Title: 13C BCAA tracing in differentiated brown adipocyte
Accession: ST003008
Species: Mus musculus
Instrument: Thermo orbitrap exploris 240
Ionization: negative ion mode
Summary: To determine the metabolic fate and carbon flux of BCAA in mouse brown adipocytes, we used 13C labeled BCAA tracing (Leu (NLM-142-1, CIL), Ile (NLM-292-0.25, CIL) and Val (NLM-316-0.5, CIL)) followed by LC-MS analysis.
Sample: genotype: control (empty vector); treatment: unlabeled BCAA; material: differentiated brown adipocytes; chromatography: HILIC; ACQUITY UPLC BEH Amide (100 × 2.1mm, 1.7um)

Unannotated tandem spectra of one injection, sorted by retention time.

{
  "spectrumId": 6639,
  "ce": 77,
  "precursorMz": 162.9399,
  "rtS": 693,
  "peaks": [[61.988, 100], [116.921, 6], [118.993, 55], [135.945, 5]]
}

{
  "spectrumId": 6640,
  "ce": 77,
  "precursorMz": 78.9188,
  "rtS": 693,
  "peaks": [[45.482, 2], [45.640, 1], [47.557, 1], [55.003, 1], [60.060, 1], [62.730, 1], [78.919, 100]]
}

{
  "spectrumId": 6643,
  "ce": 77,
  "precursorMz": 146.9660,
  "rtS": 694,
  "peaks": [[61.988, 100]]
}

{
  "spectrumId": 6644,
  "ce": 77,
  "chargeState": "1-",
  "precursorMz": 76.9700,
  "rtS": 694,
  "peaks": [[59.967, 7], [76.970, 100]]
}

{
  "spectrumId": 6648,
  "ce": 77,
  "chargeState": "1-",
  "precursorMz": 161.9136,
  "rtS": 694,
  "peaks": [[61.988, 19], [99.926, 24], [115.921, 100], [134.048, 6], [161.914, 24]]
}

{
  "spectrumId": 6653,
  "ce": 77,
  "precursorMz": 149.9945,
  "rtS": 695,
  "peaks": [[41.999, 100], [56.060, 10], [57.950, 9], [78.959, 26], [102.930, 9], [106.005, 43], [119.110, 9], [119.906, 18], [132.997, 11], [149.995, 66]]
}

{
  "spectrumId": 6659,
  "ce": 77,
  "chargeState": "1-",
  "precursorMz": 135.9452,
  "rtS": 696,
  "peaks": [[109.942, 100], [135.945, 85]]
}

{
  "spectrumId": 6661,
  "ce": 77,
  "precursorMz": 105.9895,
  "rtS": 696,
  "peaks": [[59.997, 100], [105.990, 28]]
}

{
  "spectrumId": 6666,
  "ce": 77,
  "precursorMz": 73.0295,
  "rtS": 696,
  "peaks": [[44.998, 2], [73.030, 100]]
}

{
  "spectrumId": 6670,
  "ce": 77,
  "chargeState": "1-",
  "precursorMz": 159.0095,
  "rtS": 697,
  "peaks": [[56.899, 10], [59.014, 17], [60.975, 21], [76.970, 28], [119.017, 96], [121.860, 12], [159.009, 100]]
}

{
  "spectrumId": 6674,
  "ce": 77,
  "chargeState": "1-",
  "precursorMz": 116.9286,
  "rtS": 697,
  "peaks": [[99.926, 29], [116.929, 100]]
}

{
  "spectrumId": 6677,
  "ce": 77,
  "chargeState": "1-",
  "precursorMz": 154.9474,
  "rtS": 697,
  "peaks": [[59.014, 83], [76.970, 21], [154.947, 100]]
}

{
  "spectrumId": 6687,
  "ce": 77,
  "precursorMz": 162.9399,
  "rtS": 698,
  "peaks": [[45.994, 5], [61.988, 100], [116.921, 9], [118.993, 59], [135.945, 5]]
}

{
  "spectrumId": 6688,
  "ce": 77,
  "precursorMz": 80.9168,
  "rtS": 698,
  "peaks": [[41.020, 1], [48.913, 2], [59.899, 1], [80.917, 100]]
}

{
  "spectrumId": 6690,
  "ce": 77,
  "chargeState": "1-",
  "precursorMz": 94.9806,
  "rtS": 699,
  "peaks": [[76.970, 100], [94.981, 68]]
}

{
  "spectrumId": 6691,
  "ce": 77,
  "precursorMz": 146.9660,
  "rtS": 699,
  "peaks": [[61.988, 100]]
}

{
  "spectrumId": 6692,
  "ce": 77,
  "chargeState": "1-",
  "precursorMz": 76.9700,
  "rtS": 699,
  "peaks": [[59.967, 7], [76.970, 100]]
}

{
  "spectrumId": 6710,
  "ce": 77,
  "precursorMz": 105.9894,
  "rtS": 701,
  "peaks": [[59.997, 100], [105.989, 33]]
}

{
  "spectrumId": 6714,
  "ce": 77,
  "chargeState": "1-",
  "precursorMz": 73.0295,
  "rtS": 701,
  "peaks": [[44.998, 2], [73.030, 100]]
}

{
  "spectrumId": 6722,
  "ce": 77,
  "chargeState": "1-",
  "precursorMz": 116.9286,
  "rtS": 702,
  "peaks": [[99.926, 27], [116.929, 100]]
}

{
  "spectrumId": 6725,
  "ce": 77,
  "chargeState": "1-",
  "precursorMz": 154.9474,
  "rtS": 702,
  "peaks": [[59.014, 77], [76.970, 24], [94.981, 3], [154.947, 100]]
}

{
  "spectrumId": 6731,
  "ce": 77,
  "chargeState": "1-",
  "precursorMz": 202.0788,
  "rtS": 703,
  "peaks": [[56.925, 27], [66.010, 43], [77.945, 31], [117.929, 100], [119.017, 63], [137.941, 93]]
}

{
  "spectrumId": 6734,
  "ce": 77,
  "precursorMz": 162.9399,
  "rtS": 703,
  "peaks": [[61.988, 100], [116.921, 4], [118.993, 59]]
}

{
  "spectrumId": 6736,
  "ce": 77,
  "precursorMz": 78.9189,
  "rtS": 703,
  "peaks": [[41.592, 1], [47.816, 1], [49.107, 1], [49.521, 2], [49.939, 1], [51.086, 1], [65.075, 2], [65.993, 2], [73.566, 2], [78.919, 100]]
}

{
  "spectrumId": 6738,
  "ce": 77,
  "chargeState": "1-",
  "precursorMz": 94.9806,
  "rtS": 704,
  "peaks": [[76.970, 100], [94.981, 70]]
}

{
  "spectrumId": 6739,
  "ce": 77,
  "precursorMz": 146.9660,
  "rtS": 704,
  "peaks": [[61.988, 100]]
}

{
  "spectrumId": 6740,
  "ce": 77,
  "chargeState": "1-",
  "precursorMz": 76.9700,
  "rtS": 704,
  "peaks": [[59.967, 7], [76.970, 100]]
}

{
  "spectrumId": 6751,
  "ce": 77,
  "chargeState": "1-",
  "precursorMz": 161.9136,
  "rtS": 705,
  "peaks": [[61.988, 20], [99.926, 24], [115.921, 100], [134.048, 8], [161.914, 18]]
}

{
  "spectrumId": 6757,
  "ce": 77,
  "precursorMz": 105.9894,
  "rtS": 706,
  "peaks": [[59.997, 100], [105.989, 27]]
}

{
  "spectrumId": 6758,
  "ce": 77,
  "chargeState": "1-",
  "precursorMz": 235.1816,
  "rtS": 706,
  "peaks": [[61.988, 3], [76.970, 9], [121.041, 24], [154.947, 4], [156.944, 4], [179.119, 6], [192.903, 5], [216.910, 12], [216.923, 3], [235.182, 100]]
}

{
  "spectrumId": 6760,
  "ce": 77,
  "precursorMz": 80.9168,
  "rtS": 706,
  "peaks": [[41.041, 1], [45.431, 2], [60.565, 2], [72.505, 1], [75.833, 1], [77.276, 1], [80.917, 100]]
}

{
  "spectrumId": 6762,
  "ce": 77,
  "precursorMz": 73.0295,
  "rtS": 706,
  "peaks": [[44.998, 2], [73.030, 100]]
}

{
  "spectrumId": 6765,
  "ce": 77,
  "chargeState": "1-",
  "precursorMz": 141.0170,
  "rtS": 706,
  "peaks": [[59.014, 100]]
}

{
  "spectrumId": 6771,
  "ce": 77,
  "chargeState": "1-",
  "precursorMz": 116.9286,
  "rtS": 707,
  "peaks": [[99.926, 31], [116.929, 100]]
}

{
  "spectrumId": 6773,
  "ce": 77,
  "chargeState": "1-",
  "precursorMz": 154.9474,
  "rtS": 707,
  "peaks": [[59.014, 75], [76.970, 23], [154.947, 100]]
}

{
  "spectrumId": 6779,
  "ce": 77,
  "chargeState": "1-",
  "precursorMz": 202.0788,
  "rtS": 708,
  "peaks": [[46.042, 29], [61.988, 48], [66.010, 46], [71.070, 31], [112.910, 35], [117.929, 100], [137.941, 99], [139.141, 32], [159.010, 44]]
}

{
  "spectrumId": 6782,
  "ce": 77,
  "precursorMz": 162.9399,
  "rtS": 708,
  "peaks": [[61.988, 100], [116.921, 8], [118.993, 50]]
}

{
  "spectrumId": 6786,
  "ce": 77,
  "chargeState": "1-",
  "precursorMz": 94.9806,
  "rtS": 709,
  "peaks": [[76.970, 100], [94.981, 68]]
}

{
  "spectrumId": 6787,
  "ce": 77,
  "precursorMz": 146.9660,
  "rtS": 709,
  "peaks": [[61.988, 100]]
}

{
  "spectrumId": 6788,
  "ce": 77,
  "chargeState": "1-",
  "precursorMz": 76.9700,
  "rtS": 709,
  "peaks": [[59.967, 8], [76.970, 100]]
}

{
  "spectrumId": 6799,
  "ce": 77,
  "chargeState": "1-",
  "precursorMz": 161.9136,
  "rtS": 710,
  "peaks": [[48.002, 4], [61.988, 16], [99.926, 25], [115.921, 100], [118.992, 4], [134.047, 7], [161.914, 15]]
}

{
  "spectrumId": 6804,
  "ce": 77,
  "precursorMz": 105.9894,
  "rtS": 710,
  "peaks": [[59.997, 100], [105.990, 27]]
}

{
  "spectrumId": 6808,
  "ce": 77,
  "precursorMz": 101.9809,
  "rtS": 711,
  "peaks": [[61.988, 100], [99.918, 4]]
}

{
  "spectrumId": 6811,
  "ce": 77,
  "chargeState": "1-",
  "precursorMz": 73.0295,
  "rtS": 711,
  "peaks": [[44.998, 1], [73.030, 100]]
}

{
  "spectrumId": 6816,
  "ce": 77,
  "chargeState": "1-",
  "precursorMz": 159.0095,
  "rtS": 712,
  "peaks": [[59.014, 12], [75.962, 10], [76.970, 35], [119.017, 100], [159.009, 67]]
}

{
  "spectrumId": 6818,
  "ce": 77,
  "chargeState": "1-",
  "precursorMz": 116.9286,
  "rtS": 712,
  "peaks": [[99.926, 29], [116.929, 100]]
}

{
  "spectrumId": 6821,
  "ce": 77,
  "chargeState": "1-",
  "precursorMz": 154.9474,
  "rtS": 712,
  "peaks": [[59.014, 65], [76.970, 22], [154.947, 100]]
}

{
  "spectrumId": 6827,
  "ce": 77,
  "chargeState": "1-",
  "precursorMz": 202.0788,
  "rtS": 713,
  "peaks": [[51.070, 35], [66.010, 40], [100.926, 38], [117.929, 100], [127.076, 35], [135.032, 33], [135.945, 34], [137.941, 93], [145.978, 31], [159.010, 69]]
}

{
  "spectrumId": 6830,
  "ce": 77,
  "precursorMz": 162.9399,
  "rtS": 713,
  "peaks": [[61.988, 100], [116.921, 6], [118.993, 51], [119.051, 5]]
}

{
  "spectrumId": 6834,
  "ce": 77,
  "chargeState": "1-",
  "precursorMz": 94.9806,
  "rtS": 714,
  "peaks": [[76.970, 100], [94.981, 67]]
}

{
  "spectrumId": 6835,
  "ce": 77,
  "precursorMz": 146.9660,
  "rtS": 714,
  "peaks": [[61.988, 100]]
}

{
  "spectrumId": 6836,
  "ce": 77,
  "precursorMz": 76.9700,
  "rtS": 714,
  "peaks": [[59.967, 8], [76.970, 100]]
}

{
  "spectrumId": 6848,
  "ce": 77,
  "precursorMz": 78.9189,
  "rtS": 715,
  "peaks": [[61.964, 2], [63.962, 2], [69.591, 1], [78.919, 100]]
}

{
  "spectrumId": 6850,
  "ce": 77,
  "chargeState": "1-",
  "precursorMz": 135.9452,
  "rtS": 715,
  "peaks": [[109.942, 100], [135.945, 88]]
}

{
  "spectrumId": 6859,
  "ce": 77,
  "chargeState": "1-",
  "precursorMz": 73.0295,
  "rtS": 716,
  "peaks": [[44.998, 1], [73.030, 100]]
}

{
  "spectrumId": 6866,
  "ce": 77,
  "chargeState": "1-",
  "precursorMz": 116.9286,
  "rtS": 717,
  "peaks": [[99.926, 29], [116.929, 100]]
}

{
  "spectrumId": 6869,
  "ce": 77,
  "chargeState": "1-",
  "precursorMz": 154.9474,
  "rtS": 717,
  "peaks": [[59.014, 74], [76.970, 22], [94.981, 5], [154.947, 100]]
}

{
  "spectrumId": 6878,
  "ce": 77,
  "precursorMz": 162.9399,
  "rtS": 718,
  "peaks": [[61.988, 100], [116.921, 8], [118.993, 51]]
}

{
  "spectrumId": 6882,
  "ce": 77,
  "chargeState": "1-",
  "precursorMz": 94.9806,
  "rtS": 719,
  "peaks": [[76.970, 100], [94.981, 68]]
}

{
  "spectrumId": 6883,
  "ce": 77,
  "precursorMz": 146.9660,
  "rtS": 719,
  "peaks": [[61.988, 100]]
}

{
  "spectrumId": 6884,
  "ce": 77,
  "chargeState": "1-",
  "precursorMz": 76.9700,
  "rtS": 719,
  "peaks": [[59.967, 7], [76.970, 100]]
}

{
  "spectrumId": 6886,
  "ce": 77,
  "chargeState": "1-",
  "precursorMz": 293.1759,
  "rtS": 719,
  "peaks": [[96.960, 8], [126.905, 7], [214.915, 17], [220.147, 62], [221.155, 100], [232.925, 10], [236.106, 80], [274.881, 77], [275.881, 10], [293.178, 12]]
}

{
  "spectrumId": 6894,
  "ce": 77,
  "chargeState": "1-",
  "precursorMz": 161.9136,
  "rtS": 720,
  "peaks": [[61.988, 18], [99.926, 22], [115.921, 100], [161.914, 20]]
}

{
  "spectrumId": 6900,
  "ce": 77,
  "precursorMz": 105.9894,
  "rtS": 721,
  "peaks": [[55.723, 18], [56.004, 17], [59.997, 100], [62.215, 19], [64.641, 22], [67.227, 17], [79.637, 17], [84.312, 18], [86.184, 20], [99.251, 20]]
}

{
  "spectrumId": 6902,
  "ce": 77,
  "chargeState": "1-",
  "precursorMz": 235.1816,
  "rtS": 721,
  "peaks": [[58.479, 84], [63.366, 86], [72.341, 89], [130.078, 77], [159.703, 67], [189.866, 81], [216.911, 100]]
}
